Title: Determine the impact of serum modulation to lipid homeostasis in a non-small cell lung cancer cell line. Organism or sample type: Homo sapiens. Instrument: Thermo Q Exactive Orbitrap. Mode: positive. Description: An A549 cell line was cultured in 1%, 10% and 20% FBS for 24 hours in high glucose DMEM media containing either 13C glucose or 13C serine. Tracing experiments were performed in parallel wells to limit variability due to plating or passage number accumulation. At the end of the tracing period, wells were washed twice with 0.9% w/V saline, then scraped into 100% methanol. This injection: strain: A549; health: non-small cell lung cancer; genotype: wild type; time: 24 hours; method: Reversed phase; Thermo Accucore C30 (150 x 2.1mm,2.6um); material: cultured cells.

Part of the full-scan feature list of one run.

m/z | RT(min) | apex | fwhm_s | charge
859.590 | 17.92 | 4.6e5 | 10 | 1
819.599 | 17.92 | 3.3e5 | 6 | -
852.660 | 17.92 | 2.0e5 | 11 | -
454.337 | 17.92 | 1.8e5 | 3 | -
512.415 | 17.92 | 1.2e5 | 5 | -
856.582 | 17.94 | 4.7e5 | 10 | 1
397.146 | 17.94 | 2.3e5 | 13 | -
739.617 | 17.94 | 2.1e5 | 6 | -
721.603 | 17.94 | 2.1e5 | 3 | -
555.175 | 17.94 | 1.9e5 | 34 | -
739.508 | 17.94 | 1.9e5 | 6 | -
807.570 | 17.95 | 9.8e5 | 22 | -
736.528 | 17.95 | 7.5e5 | 11 | 1
762.528 | 17.95 | 4.6e5 | 9 | -
765.537 | 17.95 | 2.6e5 | 10 | -
798.572 | 17.95 | 1.4e5 | 5 | -
999.288 | 17.95 | 1.3e5 | 11 | -
698.358 | 17.95 | 1.1e5 | 3 | -
685.435 | 17.95 | 1.1e5 | 3 | -
815.553 | 17.96 | 5.6e5 | 6 | 1
325.125 | 17.96 | 5.5e5 | 11 | -
737.609 | 17.96 | 4.4e5 | 8 | 1
796.565 | 17.96 | 4.1e5 | 11 | -
480.156 | 17.96 | 2.7e5 | 43 | -
730.572 | 17.96 | 2.7e5 | 14 | -
883.600 | 17.96 | 1.7e5 | 3 | -
552.273 | 17.96 | 1.1e5 | 7 | -
812.542 | 17.97 | 9.4e5 | 6 | 1
736.607 | 17.97 | 4.7e5 | 6 | -
604.528 | 17.97 | 4.2e5 | 5 | 1
748.557 | 17.97 | 3.5e5 | 4 | -
699.514 | 17.97 | 2.2e5 | 14 | -
639.506 | 17.97 | 2.1e5 | 6 | -
853.662 | 17.97 | 1.7e5 | 10 | -
819.567 | 17.97 | 1.5e5 | 3 | -
556.172 | 17.97 | 1.3e5 | 12 | -
698.569 | 17.98 | 7.7e5 | 9 | 1
636.496 | 17.98 | 5.1e5 | 7 | 1
601.519 | 17.98 | 3.0e5 | 8 | -
225.042 | 17.98 | 2.7e5 | 36 | -
702.584 | 17.98 | 2.0e5 | 9 | -
267.171 | 17.98 | 1.6e5 | 22 | -
742.312 | 17.98 | 1.6e5 | 4 | -
336.310 | 17.98 | 1.4e5 | 9 | -
315.195 | 17.99 | 1.8e5 | 8 | -
338.180 | 17.99 | 1.7e5 | 14 | -
596.327 | 17.99 | 1.6e5 | 18 | -
429.088 | 17.99 | 1.6e5 | 10 | -
630.192 | 17.99 | 1.5e5 | 14 | -
694.556 | 18.00 | 1.0e6 | 9 | 1
705.365 | 18.00 | 8.0e5 | 4 | 1
682.290 | 18.00 | 7.9e5 | 5 | 1
1341.589 | 18.00 | 6.3e5 | 3 | 1
712.525 | 18.00 | 3.6e5 | 10 | 1
762.411 | 18.00 | 2.9e5 | 42 | -
232.075 | 18.00 | 2.9e5 | 11 | -
844.224 | 18.00 | 2.5e5 | 9 | -
780.212 | 18.00 | 1.5e5 | 6 | -
350.326 | 18.00 | 1.4e5 | 6 | -
885.607 | 18.00 | 1.4e5 | 5 | -
380.241 | 18.00 | 1.3e5 | 8 | -
720.365 | 18.01 | 5.5e5 | 5 | 1
419.315 | 18.01 | 2.0e5 | 10 | -
299.200 | 18.01 | 1.6e5 | 8 | -
764.519 | 18.02 | 4.5e5 | 8 | 1
842.302 | 18.02 | 2.2e5 | 5 | -
360.323 | 18.02 | 1.8e5 | 12 | -
587.273 | 18.02 | 1.8e5 | 28 | -
871.652 | 18.02 | 1.6e5 | 4 | -
368.388 | 18.03 | 2.5e5 | 14 | -
777.533 | 18.03 | 2.5e5 | 6 | -
658.525 | 18.03 | 2.3e5 | 6 | -
411.383 | 18.03 | 1.7e5 | 13 | -
641.513 | 18.03 | 1.2e5 | 6 | -
867.639 | 18.04 | 7.4e5 | 10 | 1
379.237 | 18.04 | 4.3e5 | 35 | -
607.507 | 18.04 | 3.7e5 | 7 | 1
614.447 | 18.04 | 2.9e5 | 1033 | -
594.160 | 18.04 | 2.9e5 | 7 | -
255.100 | 18.04 | 2.6e5 | 56 | -
779.539 | 18.04 | 2.6e5 | 6 | -
778.536 | 18.04 | 2.5e5 | 7 | -
271.169 | 18.04 | 2.4e5 | 24 | -
285.184 | 18.04 | 2.4e5 | 7 | -
803.648 | 18.04 | 1.9e5 | 9 | -
544.457 | 18.04 | 1.6e5 | 10 | -
318.191 | 18.04 | 1.3e5 | 5 | -
773.520 | 18.05 | 9.2e5 | 7 | 1
763.623 | 18.05 | 7.5e5 | 9 | 1
404.388 | 18.05 | 4.6e5 | 5 | -
890.644 | 18.05 | 1.8e5 | 24 | -
1164.288 | 18.05 | 1.6e5 | 2 | -
790.742 | 18.06 | 8.9e5 | 5 | 1
261.087 | 18.06 | 8.6e5 | 7 | -
659.535 | 18.06 | 4.2e5 | 5 | 1
859.330 | 18.06 | 3.2e5 | 7 | -
805.632 | 18.06 | 3.2e5 | 9 | -
250.086 | 18.06 | 2.3e5 | 18 | -
799.613 | 18.06 | 2.0e5 | 3 | -
701.521 | 18.06 | 1.7e5 | 6 | -
698.358 | 18.06 | 1.4e5 | 9 | -
704.211 | 18.06 | 1.3e5 | 4 | -
762.619 | 18.06 | 8.8e5 | 3 | -
801.620 | 18.06 | 6.0e5 | 5 | 1
698.512 | 18.06 | 4.7e5 | 13 | -
799.535 | 18.06 | 4.1e5 | 6 | -
802.644 | 18.06 | 2.8e5 | 11 | -
891.648 | 18.06 | 2.3e5 | 24 | -
281.050 | 18.06 | 2.2e5 | 19 | -
623.309 | 18.06 | 2.2e5 | 40 | -
869.646 | 18.06 | 2.0e5 | 10 | -
783.601 | 18.06 | 1.8e5 | 9 | -
538.162 | 18.06 | 1.8e5 | 19 | -
269.153 | 18.06 | 1.4e5 | 7 | -
797.572 | 18.07 | 8.3e5 | 11 | 1
341.108 | 18.07 | 5.4e5 | 40 | -
796.525 | 18.07 | 5.3e5 | 6 | 1
1339.779 | 18.07 | 4.9e5 | 6 | 1
1152.322 | 18.07 | 2.4e5 | 5 | -
266.159 | 18.07 | 2.1e5 | 38 | -
463.130 | 18.07 | 1.9e5 | 33 | -
428.409 | 18.07 | 1.9e5 | 7 | -
792.490 | 18.07 | 1.7e5 | 6 | -
998.287 | 18.07 | 1.6e5 | 7 | -
722.579 | 18.08 | 4.1e5 | 9 | 1
786.629 | 18.09 | 2.8e5 | 14 | -
828.620 | 18.09 | 2.4e5 | 25 | -
630.331 | 18.09 | 1.6e5 | 5 | -
832.582 | 18.10 | 9.5e5 | 15 | 1
824.607 | 18.11 | 6.6e5 | 10 | -
720.536 | 18.11 | 3.5e5 | 6 | -
873.621 | 18.11 | 1.9e5 | 5 | -
1326.908 | 18.11 | 1.4e5 | 5 | -
701.409 | 18.12 | 8.1e5 | 7 | 1
789.561 | 18.12 | 7.8e5 | 8 | -
821.614 | 18.12 | 6.9e5 | 10 | -
744.580 | 18.12 | 4.1e5 | 6 | 1
670.187 | 18.12 | 4.0e5 | 8 | 1
439.203 | 18.12 | 2.8e5 | 6 | -
383.140 | 18.12 | 2.7e5 | 5 | -
731.492 | 18.12 | 2.3e5 | 8 | -
521.503 | 18.12 | 2.3e5 | 29 | -
397.146 | 18.12 | 2.1e5 | 15 | -
251.046 | 18.12 | 2.0e5 | 5 | -
240.109 | 18.12 | 1.7e5 | 19 | -
1370.957 | 18.13 | 1.2e6 | 5 | 1
781.614 | 18.13 | 1.1e6 | 18 | 1
495.265 | 18.13 | 7.8e5 | 7 | 1
982.616 | 18.13 | 7.0e5 | 9 | 1
721.506 | 18.13 | 6.3e5 | 7 | 1
736.543 | 18.13 | 5.5e5 | 6 | 1
911.283 | 18.13 | 4.4e5 | 7 | 1
1000.787 | 18.13 | 3.7e5 | 7 | 1
909.617 | 18.13 | 2.5e5 | 5 | -
1347.880 | 18.13 | 2.5e5 | 4 | 1
853.632 | 18.13 | 1.8e5 | 16 | -
373.097 | 18.13 | 1.7e5 | 5 | -
782.550 | 18.13 | 1.6e5 | 5 | -
707.491 | 18.13 | 1.6e5 | 3 | -
754.577 | 18.13 | 1.5e5 | 6 | -
701.589 | 18.14 | 8.3e5 | 11 | 1
646.582 | 18.14 | 4.6e5 | 6 | 1
726.462 | 18.14 | 2.8e5 | 6 | -
748.559 | 18.14 | 2.4e5 | 3 | -
694.496 | 18.14 | 2.1e5 | 5 | -
667.448 | 18.14 | 1.5e5 | 5 | -
777.231 | 18.14 | 1.4e5 | 13 | -
704.212 | 18.14 | 1.3e5 | 7 | -
835.621 | 18.15 | 9.9e5 | 5 | -
699.582 | 18.15 | 9.4e5 | 11 | -
697.576 | 18.15 | 7.5e5 | 12 | -
802.604 | 18.15 | 3.3e5 | 9 | -
707.611 | 18.15 | 2.5e5 | 10 | -
805.594 | 18.15 | 2.4e5 | 10 | -
906.606 | 18.15 | 2.3e5 | 5 | -
650.644 | 18.15 | 1.9e5 | 8 | -
804.529 | 18.15 | 1.9e5 | 6 | -
356.069 | 18.15 | 1.5e5 | 6 | -
814.573 | 18.16 | 8.6e5 | 8 | 1
739.539 | 18.16 | 6.0e5 | 7 | -
818.568 | 18.16 | 4.6e5 | 7 | 1
760.220 | 18.16 | 3.7e5 | 19 | -
810.502 | 18.16 | 2.6e5 | 6 | -
773.561 | 18.17 | 7.1e5 | 3 | -
628.528 | 18.17 | 4.1e5 | 5 | -
727.466 | 18.17 | 1.5e5 | 3 | -
736.528 | 18.18 | 1.1e6 | 5 | 1
777.575 | 18.18 | 8.8e5 | 5 | 1
821.577 | 18.18 | 5.0e5 | 7 | -
804.590 | 18.18 | 3.7e5 | 12 | -
823.585 | 18.18 | 2.0e5 | 3 | -
713.552 | 18.18 | 1.7e5 | 4 | -
772.567 | 18.19 | 1.1e6 | 6 | 1
698.579 | 18.19 | 9.0e5 | 12 | -
700.586 | 18.19 | 7.8e5 | 10 | -
738.541 | 18.19 | 6.3e5 | 13 | -
776.572 | 18.19 | 4.6e5 | 3 | -
714.542 | 18.19 | 4.1e5 | 8 | 1
568.534 | 18.19 | 3.0e5 | 7 | 1
740.542 | 18.19 | 2.7e5 | 5 | -
